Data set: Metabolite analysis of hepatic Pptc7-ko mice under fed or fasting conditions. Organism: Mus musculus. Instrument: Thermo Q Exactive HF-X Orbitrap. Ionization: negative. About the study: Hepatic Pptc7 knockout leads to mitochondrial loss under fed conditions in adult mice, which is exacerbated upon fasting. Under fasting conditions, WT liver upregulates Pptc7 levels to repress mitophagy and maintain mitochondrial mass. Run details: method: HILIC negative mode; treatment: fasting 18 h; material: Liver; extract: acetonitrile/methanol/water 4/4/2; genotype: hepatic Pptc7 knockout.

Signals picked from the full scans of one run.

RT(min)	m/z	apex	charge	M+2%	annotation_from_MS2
0.06	155.001	5.6e7	-	-
0.08	310.902	3.0e7	-	-
0.14	119.034	1.1e7	-	-
0.23	112.985	6.5e6	-	-
0.30	146.965	6.2e7	-	-
0.30	141.016	6.0e7	1	-
0.30	143.990	8.5e6	-	-
0.35	521.265	9.2e6	1	6
0.39	479.356	6.5e6	1	-
0.40	409.278	1.5e7	1	3
0.40	423.294	7.9e6	1	-
0.40	116.928	6.8e6	-	-
0.41	395.262	1.9e7	1	3
0.41	381.247	1.1e7	1	-
0.41	328.071	1.0e7	1	13
0.41	464.268	8.6e6	-	-
0.42	473.282	4.5e7	1	10
0.42	321.210	1.3e7	-	-
0.43	465.304	4.5e8	1	2
0.43	293.179	1.1e8	1	4
0.43	337.205	1.9e7	1	-
0.43	479.320	1.1e7	1	-
0.43	320.009	7.5e6	-	-
0.44	265.148	4.6e8	1	5
0.44	309.174	7.8e7	1	-
0.44	353.200	5.4e7	1	5
0.44	463.289	3.7e7	1	-
0.44	381.231	1.5e7	-	-	C18H37O6S-
0.44	477.304	1.3e7	1	-
0.44	485.282	1.3e7	1	-
0.44	547.307	6.5e6	1	-
0.45	450.289	3.2e7	1	-
0.45	397.226	2.8e7	1	-
0.45	312.094	1.1e7	1	-
0.45	314.928	9.6e6	-	-
0.45	437.257	8.8e6	1	-
0.45	425.258	6.9e6	-	-
0.46	325.184	1.4e8	1	4
0.46	432.279	1.1e8	1	-
0.46	339.199	1.0e8	1	4
0.46	574.451	4.4e7	1	-
0.46	409.226	3.5e7	1	-	C19H37O7S-
0.46	588.467	2.5e7	1	-
0.46	521.265	2.0e7	1	7
0.46	695.312	1.8e7	1	-
0.46	250.145	1.6e7	-	-
0.46	441.252	1.4e7	-	-
0.46	481.299	1.2e7	-	-
0.46	456.279	1.0e7	-	-
0.46	459.327	9.2e6	1	-
0.46	560.435	9.1e6	-	-
0.46	304.031	7.6e6	-	-
0.46	484.310	7.1e6	-	-
0.46	458.295	7.0e6	1	-
0.47	311.168	1.3e8	1	4
0.47	405.222	2.5e7	1	4
0.47	493.153	1.9e7	1	-
0.47	448.273	1.5e7	1	-
0.47	506.291	1.2e7	1	-
0.47	602.446	1.2e7	1	-
0.47	277.144	1.2e7	-	-
0.47	165.040	7.6e6	-	-
0.47	504.275	6.9e6	1	-
0.47	430.263	6.5e6	1	-
0.47	209.085	6.0e6	-	-
0.47	390.239	5.0e7	1	-
0.47	301.159	5.0e7	1	-
0.47	249.149	5.0e7	-	-
0.47	297.153	4.4e7	1	-
0.47	618.477	4.2e7	1	-
0.47	604.462	3.9e7	1	-
0.47	233.154	2.6e7	1	-
0.47	655.421	1.1e7	1	-
0.47	337.184	1.0e7	1	-
0.47	252.073	1.0e7	-	-
0.47	89.023	9.2e6	-	-
0.47	205.159	8.3e6	-	-
0.47	116.927	8.0e6	-	-
0.47	632.492	7.9e6	-	-
0.47	466.284	7.8e6	1	-
0.47	734.412	7.5e6	-	-
0.47	428.247	7.4e6	-	-
0.47	499.310	6.4e6	1	-
0.47	403.264	5.9e6	-	-
0.47	402.232	5.9e6	-	-
0.48	374.244	2.0e9	1	3
0.48	434.265	2.1e8	1	4
0.48	244.101	5.7e7	1	-	C11H18NO3S-
0.48	437.240	4.7e7	1	3
0.48	236.096	3.9e7	1	-
0.48	296.099	3.6e7	1	9
0.48	283.110	3.1e7	-	-
0.48	417.250	2.9e7	1	-
0.48	395.243	1.9e7	1	-
0.48	211.133	1.7e7	-	-
0.48	410.221	1.4e7	1	30
0.48	590.446	9.5e6	1	-
0.48	749.497	9.2e6	-	-
0.48	82.953	9.0e6	-	-
0.48	419.211	7.5e6	-	-
0.48	277.166	7.2e6	-	-
0.48	497.294	6.3e6	1	-
0.48	188.111	6.1e6	-	-
0.48	388.155	6.0e6	-	-
0.49	377.069	3.4e7	1	-
0.49	255.106	1.7e7	-	-
0.49	221.154	1.4e7	-	-
0.49	239.059	1.3e7	-	-
0.49	750.407	1.2e7	1	-
0.49	373.776	1.0e7	-	-
0.49	223.028	8.8e6	-	-
0.49	197.096	7.8e6	-	-
0.49	374.707	6.3e6	-	-
0.50	289.962	1.2e8	1	12
0.50	187.006	8.4e7	1	4
0.50	165.978	3.3e7	1	9
0.50	653.301	2.3e7	1	-
0.50	241.090	1.4e7	-	-
0.50	276.070	6.3e6	-	-
0.51	678.484	4.2e7	1	-
0.51	351.054	2.5e7	1	-
0.51	676.469	2.2e7	1	-
0.51	308.190	1.3e7	-	-
0.51	385.236	1.2e7	-	-
0.51	399.220	7.1e6	-	-
0.51	383.220	6.0e6	-	-
0.52	299.201	3.7e8	1	-
0.52	432.221	1.9e8	1	-
0.52	434.237	1.1e8	1	4
0.52	473.217	8.6e7	1	5
0.52	280.122	4.4e7	1	-
0.52	410.237	4.4e7	1	-
0.52	674.454	2.2e7	-	-
0.52	267.114	1.6e7	-	-
0.52	656.501	1.3e7	1	-
0.52	239.128	9.8e6	-	-
0.52	717.437	9.2e6	-	-
0.52	436.253	9.1e6	-	-
0.52	363.252	8.4e6	-	-
0.52	456.202	7.6e6	-	-
0.52	381.204	7.1e6	-	-
0.52	288.037	7.0e6	-	-
0.52	227.074	5.9e6	-	-
0.53	327.233	1.2e9	1	2	FA 22:6, C22H32O2 [M-H]-
0.53	281.248	7.5e8	1	2
0.53	279.233	7.2e8	1	-
0.53	303.233	4.5e8	1	2
0.53	248.132	3.2e8	1	4
0.53	301.217	3.0e8	1	-
0.53	275.143	2.9e8	1	4
0.53	386.237	2.1e8	1	-
0.53	283.264	1.7e8	1	-
0.53	388.252	1.3e8	1	-
0.53	362.237	1.1e8	1	-
0.53	329.248	1.0e8	-	-
0.53	384.221	8.4e7	1	-
0.53	408.221	3.6e7	1	-
0.53	309.280	3.5e7	-	-
0.53	208.101	3.5e7	1	-
0.53	382.205	3.0e7	-	-
0.53	305.248	2.8e7	-	-
0.53	390.269	1.8e7	-	-
0.53	228.000	1.5e7	-	-
0.53	402.232	8.0e6	-	-
0.53	693.437	7.0e6	-	-
0.53	269.249	6.6e6	-	-
0.53	255.233	5.4e8	1	-
0.53	332.190	1.5e8	1	-
0.53	253.217	1.4e8	1	-
0.53	354.174	1.2e8	1	3
0.53	273.985	1.2e8	1	8	C9H8NO5S2-
0.53	277.217	1.1e8	1	-
0.53	356.190	9.7e7	1	5
0.53	360.221	9.5e7	1	-
0.53	330.174	8.6e7	1	-
0.53	358.205	8.2e7	1	-
0.53	334.205	4.1e7	1	-
0.53	227.201	2.4e7	-	-
0.53	294.138	2.4e7	-	-
0.53	225.185	2.3e7	-	-
0.53	251.201	2.1e7	-	-
0.53	400.216	2.0e7	-	-
0.53	234.116	1.8e7	-	-
0.53	261.128	1.3e7	-	-
0.53	344.190	1.2e7	-	-
0.53	409.237	1.0e7	-	-
0.53	380.190	8.5e6	-	-
0.53	193.086	7.6e6	-	-
0.53	406.206	6.4e6	-	-
0.53	267.233	6.3e6	-	-
0.53	325.217	5.9e6	-	-
0.54	223.170	1.7e7	-	-
0.54	344.153	1.5e7	1	-
0.54	352.158	1.2e7	-	-
0.54	249.186	1.0e7	-	-
0.54	197.154	7.2e6	-	-
0.54	199.170	6.8e6	-	-
0.55	112.985	5.3e9	1	-
0.55	226.978	2.2e8	1	-
0.55	248.960	1.9e8	1	1
